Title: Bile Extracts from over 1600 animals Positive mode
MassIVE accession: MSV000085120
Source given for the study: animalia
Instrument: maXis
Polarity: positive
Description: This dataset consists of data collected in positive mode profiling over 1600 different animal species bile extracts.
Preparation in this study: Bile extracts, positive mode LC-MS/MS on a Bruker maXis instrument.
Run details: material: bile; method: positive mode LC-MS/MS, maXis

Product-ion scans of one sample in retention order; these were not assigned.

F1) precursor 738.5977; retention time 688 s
670.6101 100.0
671.6158 46.1
672.6146 10.1

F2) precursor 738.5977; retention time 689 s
670.6085 100.0
671.6119 57.7
672.6149 10.1
670.4933 8.1

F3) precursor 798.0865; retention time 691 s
184.0724 100.0
146.9819 25.3
782.5670 23.2
749.5139 18.8
625.5186 13.6
723.4908 11.4
783.5668 11.4
786.5924 8.9
796.5818 7.3
185.0804 7.2
599.4854 6.5
626.5081 5.9
724.4962 5.8
750.5049 4.8

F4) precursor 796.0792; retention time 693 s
184.0724 100.0
782.5693 50.6
146.9809 43.5
723.4843 22.3
749.5039 21.8
783.5681 19.0
786.5883 18.9
625.5212 15.6
626.5148 11.7
750.5016 11.5
784.5765 11.4
625.4643 10.9
723.4460 10.9
599.4749 10.9

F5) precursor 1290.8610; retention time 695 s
808.5868 100.0
809.5866 45.1
782.5720 27.6
809.5398 24.3
876.5586 16.3
783.5746 11.8
877.5745 11.8
783.5402 11.3
810.5767 9.8
850.5403 9.0
851.5522 8.9
780.5391 7.2
644.5816 5.7
782.4691 5.7

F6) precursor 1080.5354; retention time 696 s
808.5820 100.0
809.5842 39.6
749.5096 19.5
146.9813 14.8
810.5751 12.4
750.5151 11.5
226.9492 11.4
625.5090 9.5
876.5673 8.3
808.4427 5.6
877.5804 4.3
782.5643 4.1
294.9422 3.9
362.9274 3.5

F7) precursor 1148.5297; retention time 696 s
808.5829 100.0
809.5841 38.2
876.5707 36.1
877.5763 18.6
782.5759 12.4
810.5715 11.0
878.5888 9.1
944.5796 7.6
876.4462 6.1
226.9514 6.0
750.4932 6.0
749.5022 5.5
1080.5466 5.2
811.6127 5.1

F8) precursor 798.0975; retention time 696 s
184.0734 100.0
146.9806 26.0
782.5648 24.0
749.5150 16.0
723.4750 12.9
783.5719 10.9
786.5842 10.5
625.5181 10.2
750.5190 7.7
599.4998 6.9
796.5856 4.9
626.5200 4.8
787.5834 4.6
184.0183 4.2

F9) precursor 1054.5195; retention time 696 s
782.5582 100.0
783.5755 44.2
808.5917 25.0
625.5179 17.6
226.9508 16.6
599.5067 16.1
723.4780 13.0
146.9875 12.0
749.4982 11.8
808.5106 11.6
809.5554 11.2
810.5490 11.2
782.4698 10.6
723.4406 10.5

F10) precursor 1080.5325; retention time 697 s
808.5833 100.0
809.5889 59.5
749.5080 21.5
750.5157 14.2
810.5908 13.8
625.5128 11.9
146.9806 7.1
626.5196 6.9
809.4661 5.6
877.5707 5.6
625.4566 5.1
811.5999 5.1
876.5731 5.0
226.9505 4.7

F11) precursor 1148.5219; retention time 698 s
808.5774 100.0
809.5699 42.0
876.5600 27.6
877.5732 14.9
810.5850 13.2
809.5110 10.6
810.5404 10.3
782.5706 6.3
945.5474 5.8
362.9152 5.7
878.5583 5.6
944.5302 5.4
749.5204 5.3
1012.5533 5.0

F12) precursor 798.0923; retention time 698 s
184.0730 100.0
146.9807 43.3
782.5557 22.0
749.5101 18.7
625.5098 17.5
783.5672 15.5
723.4844 13.9
786.5941 11.1
750.5114 9.7
626.5143 8.6
599.4906 8.3
796.5766 7.2
185.0760 5.7
750.4571 5.5
